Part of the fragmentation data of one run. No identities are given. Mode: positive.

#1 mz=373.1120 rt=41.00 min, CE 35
130.9690 : 8; 179.0185 : 7; 183.1145 : 3; 197.1124 : 12; 219.1798 : 11; 251.2344 : 6; 268.7929 : 6; 276.9939 : 3; 286.1610 : 7; 289.3196 : 10; 291.1744 : 28; 293.2483 : 9; 301.3128 : 3; 305.0277 : 3; 307.1758 : 6; 309.2082 : 42; 310.3635 : 18; 312.2593 : 3; 316.6607 : 3; 319.0686 : 3; 323.0963 : 10; 324.1288 : 5; 325.1981 : 15; 326.1743 : 6; 327.2926 : 15; 328.2820 : 3; 332.2588 : 6; 337.4121 : 13; 340.2390 : 3; 341.2280 : 4; 343.1416 : 18; 351.7184 : 4; 354.3909 : 25; 355.3192 : 100; 358.1756 : 3; 364.7025 : 4

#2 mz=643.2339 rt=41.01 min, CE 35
247.2570 : 16; 323.2473 : 14; 324.7429 : 10; 331.3980 : 9; 360.3621 : 7; 374.9529 : 7; 378.7815 : 8; 395.3486 : 11; 427.2565 : 29; 444.1724 : 10; 445.0302 : 19; 463.3466 : 12; 466.5153 : 8; 476.9067 : 10; 480.5128 : 8; 505.2039 : 11; 510.3011 : 8; 511.2766 : 8; 512.6102 : 7; 521.1680 : 8; 524.3774 : 7; 538.9628 : 13; 539.6667 : 7; 557.1816 : 13; 569.2293 : 7; 571.3643 : 19; 577.9874 : 12; 581.4858 : 9; 588.4229 : 23; 589.4454 : 18; 599.3923 : 25; 604.7133 : 7; 606.3470 : 7; 606.9841 : 17; 612.4742 : 8; 625.3819 : 100

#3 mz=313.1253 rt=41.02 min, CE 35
129.0700 : 3; 131.0695 : 13; 146.9733 : 7; 151.0617 : 9; 162.9965 : 12; 165.0820 : 10; 177.1085 : 7; 183.0750 : 100; 267.2161 : 6; 271.2999 : 4; 277.1774 : 4; 295.1541 : 30

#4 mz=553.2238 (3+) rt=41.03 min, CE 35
169.9813 : 8; 211.0917 : 100; 212.0113 : 7; 269.1447 : 3; 301.1832 : 26; 313.3215 : 3; 325.2275 : 5; 331.0320 : 4; 333.1801 : 4; 369.4778 : 3; 372.5212 : 8; 373.2620 : 4; 377.3320 : 4; 385.1140 : 5; 390.8501 : 5; 405.1548 : 4; 409.2119 : 3; 419.8972 : 3; 423.2488 : 12; 468.7096 : 3; 488.8423 : 7; 506.5027 : 7; 507.5034 : 6; 509.2695 : 4; 516.9423 : 3; 520.7626 : 5; 534.3978 : 8; 535.3253 : 56; 606.4437 : 6; 690.2496 : 6

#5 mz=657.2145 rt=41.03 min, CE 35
232.9896 : 14; 247.1624 : 13; 319.0101 : 35; 341.1144 : 12; 347.1816 : 26; 355.1501 : 15; 379.2233 : 79; 393.1781 : 19; 396.8571 : 12; 425.4078 : 18; 446.9156 : 13; 452.2702 : 14; 478.4508 : 45; 481.4479 : 57; 489.5515 : 13; 495.4510 : 12; 502.6797 : 12; 506.6166 : 15; 526.2953 : 32; 527.2011 : 12; 536.3795 : 17; 537.0884 : 32; 550.5770 : 17; 551.7620 : 17; 553.0025 : 24; 573.2659 : 23; 581.5095 : 23; 590.0826 : 37; 590.8484 : 29; 595.1663 : 12; 606.6984 : 21; 611.4673 : 14; 625.4229 : 43; 629.8206 : 29; 638.4736 : 79; 639.4573 : 100

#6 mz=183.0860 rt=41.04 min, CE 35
69.0368 : 3; 111.0282 : 3; 128.9517 : 11; 142.0732 : 4; 146.9986 : 62; 164.9799 : 100

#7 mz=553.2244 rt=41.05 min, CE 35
170.0260 : 9; 179.0633 : 3; 211.0457 : 100; 212.1118 : 4; 273.3379 : 3; 301.0792 : 11; 324.8448 : 6; 389.0675 : 3; 423.1236 : 4; 507.2250 : 3; 509.3931 : 4; 517.2292 : 6; 534.6566 : 13; 535.4167 : 15

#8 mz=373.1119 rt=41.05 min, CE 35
160.9862 : 3; 178.1228 : 3; 179.0084 : 12; 197.0757 : 34; 219.2695 : 7; 223.0843 : 5; 249.1758 : 5; 285.1203 : 4; 292.3193 : 4; 297.8069 : 9; 309.2211 : 10; 310.2896 : 4; 317.1387 : 3; 323.2951 : 11; 327.3326 : 12; 330.8254 : 3; 337.3829 : 5; 341.1628 : 10; 343.2044 : 10; 349.7467 : 3; 352.1279 : 4; 355.2566 : 100

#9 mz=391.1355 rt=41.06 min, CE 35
149.0485 : 21; 167.0302 : 7; 197.0578 : 13; 279.0115 : 7; 355.1371 : 23; 372.0744 : 5; 372.8151 : 100; 373.9613 : 7

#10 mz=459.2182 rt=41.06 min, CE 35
144.9653 : 8; 162.9598 : 18; 251.1856 : 6; 296.9474 : 4; 303.0133 : 5; 320.8317 : 95; 321.8756 : 4; 338.9382 : 100; 357.1538 : 4; 413.2517 : 4; 441.2555 : 16

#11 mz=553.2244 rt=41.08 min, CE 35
170.0744 : 12; 179.0535 : 5; 211.0379 : 100; 212.0537 : 3; 301.1553 : 6; 325.1098 : 4; 535.4328 : 9

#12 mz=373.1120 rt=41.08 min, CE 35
131.1386 : 4; 137.9877 : 3; 167.0383 : 4; 177.0251 : 4; 179.1227 : 7; 197.0135 : 52; 210.9102 : 6; 219.1023 : 5; 220.1150 : 5; 241.3037 : 6; 253.1200 : 4; 285.1847 : 3; 291.3542 : 14; 298.1656 : 5; 299.3488 : 4; 309.3716 : 10; 310.3748 : 11; 313.1836 : 3; 316.3517 : 3; 319.0352 : 4; 323.0828 : 7; 327.2969 : 9; 337.0818 : 4; 339.2691 : 5; 341.3368 : 9; 343.3291 : 10; 345.1999 : 6; 354.4084 : 36; 355.2761 : 100; 358.1508 : 5

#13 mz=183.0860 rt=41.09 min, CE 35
69.0121 : 4; 110.9741 : 3; 129.0016 : 11; 141.8499 : 5; 146.9847 : 61; 164.9862 : 100

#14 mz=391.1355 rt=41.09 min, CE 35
149.0667 : 13; 197.0669 : 15; 355.0795 : 24; 372.8878 : 100; 373.9904 : 3

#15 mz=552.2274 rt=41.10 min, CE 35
170.0702 : 6; 179.0670 : 12; 211.1001 : 100; 325.0305 : 5; 422.3236 : 3; 508.4108 : 10; 516.5246 : 3; 533.2267 : 10; 534.1474 : 6

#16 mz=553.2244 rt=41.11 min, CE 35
170.0240 : 12; 179.0557 : 6; 211.0997 : 100; 301.2562 : 7; 324.9948 : 5; 534.2879 : 3; 535.3660 : 9

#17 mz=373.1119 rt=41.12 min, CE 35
133.9669 : 4; 178.8967 : 14; 183.0995 : 3; 197.0385 : 30; 214.8916 : 4; 239.1384 : 3; 282.8582 : 5; 290.1783 : 3; 309.1304 : 4; 325.2388 : 6; 326.3436 : 7; 327.1916 : 6; 328.1359 : 3; 337.2838 : 9; 354.2394 : 19; 355.2145 : 100; 363.3940 : 4; 364.3658 : 4

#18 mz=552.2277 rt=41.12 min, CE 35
170.0442 : 9; 211.0133 : 100; 325.1140 : 4; 388.9439 : 3; 507.2894 : 6; 508.2968 : 5; 533.3278 : 4

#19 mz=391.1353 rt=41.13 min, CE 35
149.0159 : 10; 197.0404 : 14; 279.0444 : 3; 355.1647 : 26; 372.2036 : 14; 372.9086 : 100

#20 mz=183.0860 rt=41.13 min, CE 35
69.0300 : 3; 98.9639 : 3; 111.0199 : 3; 129.0485 : 11; 141.9846 : 5; 146.9737 : 60; 165.0054 : 100

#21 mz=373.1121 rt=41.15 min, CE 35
178.0303 : 5; 179.0078 : 27; 197.0280 : 36; 199.1870 : 6; 207.1343 : 3; 267.1637 : 4; 271.2336 : 5; 282.2709 : 10; 283.1570 : 4; 291.3189 : 3; 309.3256 : 6; 311.2015 : 5; 325.2658 : 6; 327.2652 : 14; 329.2702 : 3; 330.9639 : 5; 337.1428 : 15; 342.1060 : 4; 355.2670 : 100; 357.2049 : 3; 363.3909 : 10

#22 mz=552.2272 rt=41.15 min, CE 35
170.1108 : 10; 179.0354 : 6; 211.0566 : 100; 534.2475 : 6

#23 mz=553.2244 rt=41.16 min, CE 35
170.1517 : 13; 179.0199 : 5; 211.0451 : 100; 212.1153 : 20; 287.2121 : 3; 301.2078 : 5; 325.0247 : 7; 423.1761 : 5; 473.1952 : 20; 509.2526 : 4; 535.3967 : 15; 536.2507 : 5

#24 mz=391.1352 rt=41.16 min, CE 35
149.0355 : 8; 167.0301 : 3; 197.0830 : 15; 355.1141 : 25; 372.3085 : 20; 372.9306 : 100; 373.8239 : 5

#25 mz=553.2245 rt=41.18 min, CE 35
170.0399 : 12; 179.0665 : 5; 211.0182 : 100; 212.1193 : 4

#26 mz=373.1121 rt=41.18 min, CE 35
123.1654 : 4; 178.2076 : 4; 179.0725 : 8; 189.1589 : 3; 197.0654 : 31; 211.1269 : 4; 235.1797 : 4; 251.2462 : 3; 283.2085 : 9; 284.2712 : 3; 285.1147 : 5; 286.1698 : 4; 295.1602 : 3; 310.2172 : 6; 326.3736 : 7; 327.1780 : 4; 337.1754 : 15; 343.2146 : 7; 345.2251 : 4; 354.1296 : 11; 355.1962 : 100; 357.1765 : 4; 363.2105 : 3

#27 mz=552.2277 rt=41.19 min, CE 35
170.0990 : 11; 179.0501 : 6; 211.0829 : 100; 470.7339 : 4; 533.3826 : 3; 534.4296 : 3

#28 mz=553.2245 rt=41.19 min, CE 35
170.0145 : 12; 179.0520 : 6; 211.0422 : 100; 212.0874 : 15; 325.1532 : 4; 387.3641 : 3; 392.2244 : 12; 424.4573 : 3; 472.4882 : 5; 473.3256 : 35; 535.2602 : 11

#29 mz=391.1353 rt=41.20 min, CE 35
149.0831 : 9; 196.9999 : 16; 355.1198 : 26; 372.3582 : 25; 372.9682 : 100; 373.9585 : 6

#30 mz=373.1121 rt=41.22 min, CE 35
179.1112 : 11; 197.0955 : 17; 310.3251 : 7; 323.2569 : 3; 325.2920 : 5; 329.2856 : 6; 337.2701 : 8; 352.0780 : 3; 355.0340 : 100

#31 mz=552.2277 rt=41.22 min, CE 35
170.0766 : 12; 179.0627 : 6; 211.1029 : 100; 324.9655 : 3; 533.4149 : 4; 534.4778 : 3

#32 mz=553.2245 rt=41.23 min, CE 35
170.1236 : 11; 179.0833 : 5; 211.0426 : 100; 212.0994 : 30; 233.0811 : 4; 287.1911 : 10; 301.1488 : 4; 325.1750 : 7; 368.2339 : 4; 385.3282 : 5; 392.1993 : 13; 473.2322 : 27; 492.1166 : 3; 535.1591 : 11; 536.2026 : 5

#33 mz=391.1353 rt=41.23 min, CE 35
149.0498 : 9; 167.0191 : 3; 197.0379 : 16; 355.0864 : 27; 372.3032 : 23; 372.9103 : 100; 373.9969 : 8

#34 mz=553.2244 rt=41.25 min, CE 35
170.0128 : 12; 179.0988 : 5; 211.0217 : 100; 212.1102 : 3

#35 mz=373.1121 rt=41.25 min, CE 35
147.9956 : 4; 179.1072 : 16; 197.0665 : 49; 219.1344 : 4; 292.2789 : 5; 296.2518 : 5; 303.2059 : 3; 305.1332 : 4; 309.2298 : 5; 310.3458 : 6; 312.8557 : 7; 327.2585 : 12; 329.3095 : 5; 337.3310 : 15; 345.3058 : 6; 354.4177 : 31; 355.1749 : 100; 363.3884 : 5

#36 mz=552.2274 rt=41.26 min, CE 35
169.9914 : 9; 178.9773 : 5; 211.0526 : 100; 324.9908 : 5; 533.3084 : 5

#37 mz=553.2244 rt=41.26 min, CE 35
170.0370 : 7; 179.0689 : 9; 211.0121 : 100; 212.1407 : 21; 213.1988 : 3; 325.1938 : 6; 373.4001 : 3; 378.1164 : 3; 391.2641 : 6; 392.2378 : 15; 423.1495 : 7; 473.2451 : 39; 494.5529 : 3; 510.2197 : 4; 534.7835 : 6; 535.4826 : 7; 536.5137 : 6; 544.5146 : 3

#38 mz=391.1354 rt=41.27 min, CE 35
149.0198 : 8; 197.0044 : 14; 355.2038 : 26; 372.2025 : 16; 372.9001 : 100; 373.8980 : 6

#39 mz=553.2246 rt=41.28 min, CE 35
170.0733 : 12; 178.9876 : 7; 211.0436 : 100; 212.1268 : 3; 325.0795 : 4; 535.0038 : 6

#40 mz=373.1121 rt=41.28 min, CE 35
146.9803 : 4; 166.9282 : 4; 179.1142 : 13; 197.0706 : 53; 205.2144 : 3; 301.3722 : 4; 310.3165 : 5; 313.2185 : 3; 327.3901 : 5; 343.1975 : 6; 355.0077 : 100; 355.7530 : 7; 363.4379 : 7; 364.4221 : 11

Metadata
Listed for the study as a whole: Petroselinum crispum, blank sample
MS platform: LTQ-FT (Thermo Fisher Scientific)
Run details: cultivar: Paramount; treatment: cultivation shelf grown, 15N labeled; organism: Petroselinum crispum
Project: LC-MS analysis of parsley
